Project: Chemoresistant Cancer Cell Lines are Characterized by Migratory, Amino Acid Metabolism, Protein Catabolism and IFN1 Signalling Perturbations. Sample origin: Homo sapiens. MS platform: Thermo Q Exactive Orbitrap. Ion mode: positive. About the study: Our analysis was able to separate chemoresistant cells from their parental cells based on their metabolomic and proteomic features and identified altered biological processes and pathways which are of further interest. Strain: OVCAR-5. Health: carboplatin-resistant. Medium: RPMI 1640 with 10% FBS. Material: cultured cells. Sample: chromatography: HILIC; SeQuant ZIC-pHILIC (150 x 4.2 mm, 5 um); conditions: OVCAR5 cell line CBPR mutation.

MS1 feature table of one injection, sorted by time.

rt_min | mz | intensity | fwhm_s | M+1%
8.18 | 374.2363 | 1.9e6 | 32 | -
8.18 | 146.9575 | 1.6e6 | 19 | -
8.18 | 453.1880 | 1.3e6 | 43 | -
8.18 | 153.8594 | 6.9e5 | 25 | -
8.18 | 228.0867 | 6.5e5 | 9 | -
8.18 | 595.2121 | 6.3e5 | 20 | -
8.18 | 249.1847 | 6.0e5 | 30 | -
8.18 | 336.1804 | 5.9e5 | 24 | -
8.21 | 523.2233 | 7.7e5 | 11 | -
8.21 | 188.0917 | 6.6e5 | 16 | -
8.21 | 701.4923 | 6.3e5 | 11 | -
8.21 | 597.2067 | 6.3e5 | 7 | -
8.21 | 146.0273 | 6.0e5 | 8 | -
8.21 | 134.0325 | 5.7e5 | 8 | -
8.22 | 178.0533 | 1.7e6 | 40 | -
8.22 | 331.2540 | 1.1e6 | 10 | -
8.22 | 258.0737 | 1.0e6 | 35 | -
8.22 | 98.0238 | 7.0e5 | 21 | -
8.24 | 243.1032 | 9.6e5 | 47 | -
8.25 | 144.9665 | 2.7e6 | 5 | -
8.25 | 88.0214 | 1.1e6 | 5 | -
8.25 | 758.5661 | 7.3e5 | 6 | -
8.25 | 198.0780 | 6.9e5 | 10 | -
8.25 | 220.1695 | 6.1e5 | 10 | -
8.27 | 467.1963 | 2.6e6 | 16 | -
8.27 | 229.2720 | 2.1e6 | 51 | -
8.27 | 238.9147 | 1.7e6 | 34 | -
8.27 | 203.1027 | 7.9e5 | 16 | -
8.27 | 227.1874 | 7.7e5 | 26 | -
8.27 | 353.0932 | 7.7e5 | 7 | -
8.27 | 103.9506 | 5.9e5 | 55 | -
8.27 | 235.0805 | 5.8e5 | 9 | -
8.28 | 141.1136 | 2.7e6 | 98 | -
8.28 | 374.7491 | 1.2e6 | 83 | -
8.28 | 456.1823 | 7.8e5 | 8 | -
8.28 | 229.1814 | 7.6e5 | 58 | -
8.28 | 139.0503 | 6.6e5 | 19 | -
8.30 | 142.0862 | 9.8e5 | 14 | -
8.30 | 237.1082 | 8.0e5 | 11 | -
8.31 | 146.9562 | 8.8e5 | 11 | -
8.31 | 732.5530 | 6.9e5 | 15 | -
8.31 | 184.0605 | 5.8e5 | 10 | -
8.33 | 144.9727 | 2.9e6 | 31 | -
8.33 | 480.8998 | 6.1e5 | 19 | -
8.34 | 145.0278 | 1.6e6 | 85 | -
8.34 | 397.0805 | 8.3e5 | 62 | -
8.36 | 154.0500 | 1.2e6 | 13 | -
8.36 | 156.0767 | 8.0e5 | 85 | -
8.36 | 356.2793 | 7.7e5 | 27 | -
8.36 | 419.0574 | 5.7e5 | 12 | -
8.37 | 145.0034 | 3.0e6 | 12 | -
8.37 | 197.1286 | 1.5e6 | 17 | -
8.37 | 475.3259 | 9.4e5 | 8 | -
8.37 | 233.8907 | 6.7e5 | 10 | -
8.39 | 222.0872 | 7.6e5 | 10 | -
8.39 | 242.7920 | 7.1e5 | 41 | -
8.40 | 278.9859 | 8.3e5 | 17 | -
8.40 | 213.0305 | 7.4e5 | 12 | -
8.42 | 148.0428 | 2.6e6 | 20 | -
8.42 | 377.0953 | 7.0e5 | 9 | -
8.42 | 209.1030 | 5.7e5 | 6 | -
8.45 | 440.1485 | 1.6e6 | 19 | -
8.46 | 145.0041 | 3.0e6 | 7 | -
8.46 | 171.1491 | 7.7e5 | 13 | -
8.48 | 461.2101 | 2.0e6 | 32 | -
8.48 | 244.0975 | 1.9e6 | 16 | -
8.48 | 162.0760 | 7.5e5 | 36 | -
8.49 | 251.0775 | 2.4e6 | 12 | -
8.49 | 463.2080 | 1.6e6 | 12 | -
8.49 | 305.1244 | 1.2e6 | 32 | -
8.49 | 137.0460 | 1.2e6 | 10 | -
8.49 | 412.1566 | 1.2e6 | 11 | -
8.49 | 233.9274 | 9.6e5 | 6 | -
8.49 | 370.7527 | 6.0e5 | 15 | -
8.51 | 220.0893 | 7.1e5 | 7 | -
8.51 | 410.1590 | 7.0e5 | 10 | -
8.51 | 198.0780 | 6.9e5 | 7 | -
8.51 | 232.1906 | 6.4e5 | 36 | -
8.51 | 146.9647 | 6.2e5 | 4 | -
8.52 | 202.1073 | 3.4e6 | 12 | -
8.52 | 257.1131 | 1.3e6 | 20 | -
8.52 | 150.1125 | 8.7e5 | 47 | -
8.52 | 340.7389 | 7.2e5 | 10 | -
8.52 | 543.1575 | 6.3e5 | 7 | -
8.54 | 443.2242 | 2.5e6 | 12 | -
8.54 | 355.1363 | 2.0e6 | 6 | 27
8.54 | 246.1141 | 1.6e6 | 15 | -
8.55 | 214.0821 | 3.3e6 | 16 | -
8.55 | 594.2085 | 2.3e6 | 15 | 44
8.55 | 184.0970 | 1.5e6 | 15 | -
8.55 | 324.0918 | 1.1e6 | 10 | -
8.55 | 165.0581 | 8.5e5 | 6 | -
8.55 | 758.5666 | 7.2e5 | 15 | -
8.57 | 441.2266 | 2.9e6 | 11 | -
8.57 | 433.2031 | 1.8e6 | 15 | -
8.57 | 220.0958 | 1.8e6 | 15 | -
8.57 | 175.0537 | 9.7e5 | 19 | -
8.57 | 166.9803 | 5.9e5 | 10 | -
8.57 | 220.0331 | 5.5e5 | 10 | -
8.58 | 572.2271 | 3.6e6 | 10 | 24
8.58 | 267.1737 | 8.6e5 | 11 | -
8.58 | 98.0237 | 7.8e5 | 15 | -
8.60 | 314.0918 | 1.6e6 | 19 | -
8.60 | 220.1587 | 8.3e5 | 5 | -
8.60 | 322.8274 | 7.2e5 | 8 | -
8.60 | 787.6014 | 7.1e5 | 22 | -
8.62 | 466.2041 | 1.0e6 | 15 | -
8.62 | 140.0378 | 9.6e5 | 9 | -
8.63 | 353.0812 | 1.8e6 | 13 | -
8.63 | 135.0262 | 7.7e5 | 18 | -
8.65 | 335.1056 | 2.3e6 | 16 | 31
8.65 | 481.1750 | 1.9e6 | 13 | -
8.65 | 743.1800 | 9.9e5 | 16 | -
8.65 | 158.1175 | 8.8e5 | 15 | -
8.66 | 112.0506 | 2.8e6 | 14 | -
8.66 | 114.0373 | 1.2e6 | 13 | -
8.66 | 91.0516 | 1.1e6 | 15 | -
8.66 | 90.0914 | 1.1e6 | 18 | -
8.66 | 227.0849 | 1.0e6 | 17 | -
8.66 | 147.0846 | 9.5e5 | 19 | -
8.66 | 462.3499 | 7.4e5 | 9 | -
8.66 | 326.8632 | 7.1e5 | 11 | -
8.68 | 415.0382 | 1.9e6 | 7 | -
8.68 | 398.1738 | 1.3e6 | 9 | -
8.68 | 391.9664 | 1.2e6 | 15 | -
8.68 | 565.2069 | 1.1e6 | 16 | -
8.68 | 88.2782 | 1.1e6 | 11 | -
8.68 | 610.2172 | 1.0e6 | 7 | -
8.68 | 478.9011 | 8.1e5 | 10 | -
8.68 | 417.0362 | 7.6e5 | 6 | -
8.68 | 222.0798 | 6.6e5 | 12 | -
8.69 | 91.0547 | 2.3e6 | 15 | -
8.69 | 145.0052 | 1.7e6 | 10 | -
8.69 | 523.2225 | 1.3e6 | 15 | 43
8.69 | 353.0454 | 1.2e6 | 12 | -
8.69 | 138.0662 | 1.0e6 | 11 | -
8.69 | 328.1391 | 6.8e5 | 10 | -
8.69 | 353.2958 | 5.9e5 | 5 | -
8.71 | 144.9634 | 2.8e6 | 7 | -
8.71 | 391.0725 | 2.3e6 | 47 | -
8.71 | 146.9613 | 1.3e6 | 17 | -
8.71 | 278.9860 | 9.9e5 | 9 | -
8.71 | 180.0767 | 9.0e5 | 17 | -
8.71 | 413.2885 | 8.6e5 | 9 | -
8.71 | 746.6046 | 7.5e5 | 13 | -
8.72 | 564.2037 | 3.6e6 | 18 | -
8.74 | 456.1805 | 1.0e6 | 21 | -
8.74 | 215.0941 | 7.5e5 | 25 | -
8.75 | 147.9775 | 2.1e6 | 183 | -
8.75 | 134.1177 | 2.0e6 | 13 | -
8.75 | 212.0741 | 1.2e6 | 17 | -
8.75 | 279.1590 | 7.0e5 | 23 | -
8.77 | 145.0016 | 3.3e6 | 14 | -
8.77 | 301.0356 | 2.8e6 | 12 | -
8.77 | 128.0707 | 1.4e6 | 55 | -
8.77 | 303.0337 | 1.2e6 | 12 | -
8.77 | 389.9679 | 1.1e6 | 14 | -
8.77 | 149.0232 | 1.1e6 | 27 | -
8.77 | 480.8995 | 1.1e6 | 12 | -
8.78 | 144.9586 | 1.9e6 | 7 | -
8.78 | 147.0014 | 1.5e6 | 16 | -
8.78 | 331.2542 | 1.2e6 | 18 | -
8.78 | 186.1239 | 1.1e6 | 76 | -
8.78 | 221.0920 | 7.5e5 | 11 | -
8.83 | 586.1857 | 1.9e6 | 14 | -
8.83 | 229.1811 | 6.7e5 | 32 | -
8.83 | 227.1874 | 6.5e5 | 11 | -
8.83 | 423.1827 | 6.2e5 | 13 | -
8.83 | 176.0916 | 5.6e5 | 14 | -
8.84 | 250.1185 | 5.6e5 | 7 | -
8.86 | 397.0803 | 8.0e5 | 24 | -
8.87 | 146.9896 | 2.3e6 | 19 | -
8.87 | 419.0572 | 7.7e5 | 17 | -
8.89 | 351.2502 | 9.3e5 | 36 | -
8.89 | 175.1192 | 5.7e5 | 5 | -
8.92 | 205.0820 | 3.5e6 | 14 | -
8.92 | 255.0974 | 3.2e6 | 15 | 15
8.92 | 146.9594 | 1.1e6 | 7 | -
8.92 | 152.0568 | 1.1e6 | 15 | -
8.92 | 371.1568 | 1.0e6 | 27 | -
8.92 | 462.8499 | 6.8e5 | 25 | -
8.93 | 298.1143 | 2.5e6 | 15 | 19
8.93 | 86.0600 | 1.6e6 | 5 | -
8.95 | 215.0354 | 1.5e6 | 27 | -
8.95 | 276.7278 | 1.4e6 | 71 | 43
8.95 | 146.9962 | 1.2e6 | 22 | -
8.95 | 249.1848 | 6.5e5 | 6 | -
8.95 | 144.1023 | 6.4e5 | 16 | -
8.96 | 144.9977 | 2.9e6 | 31 | -
8.96 | 312.1052 | 1.6e6 | 13 | -
8.96 | 235.0804 | 1.1e6 | 25 | -
8.96 | 356.8174 | 6.6e5 | 13 | -
8.96 | 595.6395 | 5.9e5 | 15 | -
8.96 | 170.0814 | 5.6e5 | 9 | -
8.99 | 462.3498 | 1.1e6 | 14 | -
8.99 | 156.0768 | 8.4e5 | 32 | -
8.99 | 236.0728 | 7.6e5 | 13 | -
8.99 | 246.8763 | 6.1e5 | 16 | -
9.01 | 218.1025 | 1.1e6 | 29 | -
9.01 | 320.0967 | 5.9e5 | 14 | -
9.03 | 330.1234 | 1.7e6 | 19 | -
9.03 | 99.0554 | 1.0e6 | 14 | -
9.03 | 128.9535 | 9.6e5 | 28 | -
9.03 | 237.0869 | 7.6e5 | 15 | -
9.04 | 86.0601 | 1.8e6 | 10 | -
9.04 | 150.1124 | 1.8e6 | 16 | -
9.04 | 200.0920 | 1.5e6 | 36 | -
9.04 | 146.9706 | 1.4e6 | 9 | -
9.04 | 95.0605 | 1.3e6 | 36 | -
9.04 | 133.0690 | 8.0e5 | 10 | -
9.04 | 217.0329 | 7.9e5 | 33 | -
9.04 | 114.0915 | 6.5e5 | 29 | -
9.06 | 90.0550 | 1.6e6 | 16 | -
9.06 | 147.0845 | 1.3e6 | 16 | -
9.06 | 142.0860 | 5.8e5 | 15 | -
9.07 | 146.9605 | 1.6e6 | 8 | -
9.07 | 146.1177 | 9.3e5 | 27 | -
9.07 | 188.1756 | 6.0e5 | 9 | -
9.09 | 242.8804 | 1.2e6 | 22 | -
9.09 | 192.0867 | 1.2e6 | 10 | -
9.09 | 120.0656 | 7.4e5 | 19 | -
9.09 | 125.9536 | 7.0e5 | 17 | -
9.09 | 175.1192 | 6.5e5 | 10 | -
9.09 | 277.2293 | 6.5e5 | 11 | -
9.10 | 244.8783 | 1.5e6 | 24 | -
9.10 | 147.0036 | 1.3e6 | 13 | -
9.10 | 355.9182 | 1.0e6 | 15 | -
9.10 | 316.8902 | 7.6e5 | 12 | -
9.10 | 235.8883 | 7.3e5 | 8 | -
9.10 | 233.8752 | 7.2e5 | 15 | -
9.10 | 138.0548 | 6.2e5 | 8 | -
9.12 | 241.1545 | 3.3e6 | 17 | -
9.12 | 418.2906 | 6.3e5 | 9 | -
9.13 | 164.9815 | 1.2e6 | 48 | -
9.13 | 156.0655 | 8.6e5 | 9 | -
9.13 | 139.0423 | 7.5e5 | 6 | -
9.13 | 147.0290 | 6.0e5 | 40 | -
9.15 | 215.0486 | 1.3e6 | 14 | -
9.15 | 395.2148 | 1.2e6 | 13 | -
9.15 | 300.2041 | 1.0e6 | 10 | -
9.15 | 186.0763 | 8.7e5 | 14 | -
9.15 | 274.0246 | 7.3e5 | 8 | -
9.15 | 119.0896 | 7.3e5 | 54 | -
9.15 | 191.0748 | 6.6e5 | 18 | -
9.15 | 249.1845 | 6.4e5 | 11 | -
9.15 | 314.8921 | 6.3e5 | 7 | -
9.15 | 332.1219 | 5.8e5 | 21 | -
9.15 | 272.2332 | 5.7e5 | 11 | -
9.16 | 357.9164 | 1.1e6 | 11 | -
9.16 | 174.0763 | 9.7e5 | 13 | -
9.16 | 446.8494 | 8.7e5 | 13 | -
9.16 | 405.8236 | 7.3e5 | 10 | -
9.16 | 355.2226 | 7.1e5 | 20 | -
9.16 | 340.7386 | 6.3e5 | 7 | -
9.18 | 279.1588 | 5.9e5 | 9 | -
9.21 | 153.8595 | 7.6e5 | 47 | -
9.21 | 212.0534 | 5.5e5 | 19 | -
9.22 | 146.0273 | 7.0e5 | 13 | -
9.24 | 144.9347 | 1.4e6 | 31 | -
9.25 | 229.1547 | 3.4e6 | 15 | -
9.25 | 144.9587 | 1.5e6 | 4 | -
9.25 | 166.9803 | 1.0e6 | 35 | -
9.25 | 147.0268 | 7.3e5 | 156 | -
9.27 | 701.4912 | 1.1e6 | 16 | -
9.27 | 92.0581 | 5.6e5 | 47 | -
9.28 | 145.0014 | 3.5e6 | 16 | -
9.28 | 279.1312 | 7.9e5 | 11 | -
9.28 | 227.1873 | 7.7e5 | 51 | -
9.28 | 347.1357 | 6.2e5 | 5 | -
9.30 | 141.1136 | 2.6e6 | 72 | -
9.30 | 144.9600 | 2.3e6 | 6 | -
9.30 | 485.8107 | 1.4e6 | 11 | -
9.30 | 177.9861 | 1.1e6 | 17 | -
9.30 | 326.1572 | 8.7e5 | 17 | -
9.30 | 139.0503 | 7.1e5 | 46 | -
9.31 | 175.9875 | 2.2e6 | 14 | -
9.31 | 349.7662 | 1.8e6 | 5 | -
9.31 | 309.9436 | 1.5e6 | 9 | -
9.31 | 227.6772 | 1.3e6 | 77 | -
9.31 | 152.0220 | 9.0e5 | 7 | -
9.33 | 340.2393 | 2.2e6 | 11 | -
9.33 | 162.9845 | 2.0e6 | 45 | -
9.33 | 486.2925 | 1.9e6 | 11 | -
9.33 | 483.8123 | 1.1e6 | 11 | -
9.34 | 394.8796 | 2.8e6 | 12 | -
9.34 | 375.2389 | 1.5e6 | 11 | -
9.34 | 487.8083 | 9.0e5 | 13 | -
9.36 | 114.0359 | 2.0e6 | 14 | -
9.36 | 339.1412 | 1.4e6 | 9 | -
9.36 | 227.1374 | 7.6e5 | 13 | -
9.37 | 349.2644 | 3.1e6 | 55 | -
9.37 | 123.9644 | 2.7e6 | 145 | -
9.37 | 147.0000 | 1.4e6 | 15 | -
9.37 | 86.0713 | 7.7e5 | 7 | -
9.37 | 306.9506 | 6.4e5 | 6 | -
9.37 | 233.9539 | 5.8e5 | 9 | -
9.39 | 174.0220 | 2.3e6 | 15 | -
9.39 | 226.0823 | 1.2e6 | 9 | -
9.39 | 331.2537 | 1.1e6 | 72 | -
9.39 | 215.1390 | 1.1e6 | 26 | -
9.39 | 123.9550 | 9.8e5 | 25 | -
9.39 | 340.7386 | 7.0e5 | 12 | -
9.40 | 158.1176 | 1.5e6 | 15 | -
9.40 | 90.0914 | 8.6e5 | 48 | -
9.40 | 249.1849 | 5.8e5 | 10 | -
9.42 | 121.9581 | 1.6e6 | 16 | -
9.43 | 370.7533 | 8.0e5 | 21 | -
9.43 | 419.0566 | 7.5e5 | 21 | -
9.43 | 139.0503 | 7.0e5 | 14 | -
9.45 | 147.0043 | 8.5e5 | 6 | -
9.45 | 213.1232 | 5.5e5 | 17 | -
9.46 | 192.0689 | 2.5e6 | 13 | -
9.46 | 215.0355 | 1.6e6 | 25 | -
9.46 | 244.8784 | 1.3e6 | 33 | -
9.46 | 210.8989 | 1.3e6 | 18 | -
9.48 | 250.0512 | 3.2e6 | 21 | -
9.48 | 294.1546 | 2.8e6 | 21 | -
9.48 | 298.1145 | 2.1e6 | 12 | -
9.48 | 244.0140 | 1.0e6 | 15 | -
9.48 | 351.2497 | 7.9e5 | 10 | -
9.48 | 181.0529 | 6.4e5 | 5 | -
9.48 | 171.1491 | 5.9e5 | 11 | -
9.48 | 236.0727 | 5.6e5 | 7 | -
9.49 | 178.0862 | 2.6e6 | 15 | -
9.49 | 235.0805 | 1.0e6 | 29 | -
9.49 | 146.9963 | 9.9e5 | 7 | -
9.49 | 170.0921 | 6.3e5 | 7 | -
9.49 | 229.1814 | 6.2e5 | 40 | -
9.51 | 383.2175 | 1.1e6 | 27 | -
9.51 | 356.2790 | 7.4e5 | 88 | -
9.53 | 144.9978 | 2.5e6 | 18 | -
9.53 | 144.9636 | 2.3e6 | 7 | -
9.53 | 445.1649 | 2.1e6 | 15 | -
9.54 | 142.0695 | 7.6e5 | 14 | -
9.54 | 423.1825 | 7.1e5 | 11 | -
9.54 | 235.6890 | 6.9e5 | 7 | -
9.54 | 235.8884 | 6.8e5 | 6 | -
9.54 | 232.1905 | 6.3e5 | 10 | -
9.56 | 144.9728 | 3.1e6 | 55 | -
9.57 | 263.0696 | 9.9e5 | 11 | -
9.57 | 233.8907 | 7.6e5 | 6 | -
9.59 | 130.9665 | 2.9e6 | 83 | -
9.59 | 271.0329 | 1.6e6 | 14 | -
9.59 | 145.0300 | 1.3e6 | 49 | -
9.59 | 120.0658 | 9.6e5 | 17 | -
9.59 | 231.1337 | 6.4e5 | 27 | -
9.59 | 188.1758 | 6.3e5 | 34 | -
9.59 | 190.1075 | 6.2e5 | 19 | -
9.60 | 246.0429 | 1.5e6 | 16 | -
9.60 | 207.1131 | 9.5e5 | 15 | -
9.62 | 131.0491 | 1.5e6 | 15 | -
9.62 | 212.0741 | 1.4e6 | 38 | -
9.62 | 289.1181 | 8.6e5 | 31 | -
9.63 | 355.1497 | 3.5e6 | 11 | -
9.63 | 188.0682 | 2.9e6 | 11 | -
9.63 | 331.1651 | 2.8e6 | 8 | -
9.63 | 210.0504 | 1.7e6 | 18 | -
9.63 | 786.5988 | 9.4e5 | 12 | -
9.63 | 760.5829 | 8.3e5 | 15 | -
9.63 | 229.1547 | 5.9e5 | 4 | -
9.65 | 212.0790 | 9.4e5 | 11 | -
9.65 | 91.0543 | 6.5e5 | 11 | -
9.65 | 103.9506 | 6.0e5 | 51 | -
9.65 | 130.0553 | 5.8e5 | 4 | -
9.66 | 103.0543 | 2.5e6 | 15 | -
9.66 | 175.1183 | 9.8e5 | 30 | -
9.66 | 269.1244 | 6.7e5 | 9 | -
9.68 | 118.0653 | 2.3e6 | 13 | -
9.68 | 175.1103 | 1.7e6 | 15 | -
9.68 | 149.0599 | 1.5e6 | 15 | -
9.68 | 167.0838 | 1.1e6 | 14 | -
9.68 | 166.0293 | 9.6e5 | 14 | -
9.68 | 387.2011 | 9.2e5 | 15 | -
9.68 | 153.8595 | 7.2e5 | 45 | -
9.69 | 212.1162 | 1.1e6 | 25 | -
9.69 | 107.0493 | 1.1e6 | 7 | -
9.71 | 144.9634 | 2.9e6 | 5 | -
9.71 | 144.9981 | 2.1e6 | 35 | -
9.71 | 145.0046 | 2.0e6 | 6 | -
9.71 | 166.0630 | 1.6e6 | 4 | -
9.71 | 146.9603 | 1.2e6 | 10 | -
9.71 | 166.1143 | 1.1e6 | 9 | -
9.71 | 147.0019 | 9.1e5 | 14 | -
9.71 | 176.1054 | 7.4e5 | 11 | -
9.72 | 111.0811 | 7.6e5 | 11 | -
9.74 | 144.1023 | 2.0e6 | 11 | -
9.74 | 242.8806 | 1.4e6 | 24 | -
9.74 | 156.0769 | 1.3e6 | 35 | -
9.74 | 172.1164 | 8.2e5 | 58 | -
9.74 | 217.0331 | 7.5e5 | 24 | -
9.74 | 146.9332 | 7.2e5 | 103 | -
9.74 | 221.0349 | 6.7e5 | 24 | -
9.74 | 242.7923 | 6.3e5 | 25 | -
9.75 | 146.9683 | 1.8e6 | 130 | -
9.75 | 217.0032 | 1.8e6 | 12 | -
9.75 | 212.0537 | 1.3e6 | 23 | -
9.75 | 219.0019 | 9.5e5 | 28 | -
9.77 | 184.1182 | 1.5e6 | 13 | -
9.77 | 146.9629 | 9.5e5 | 13 | -
9.78 | 144.9667 | 2.0e6 | 35 | -
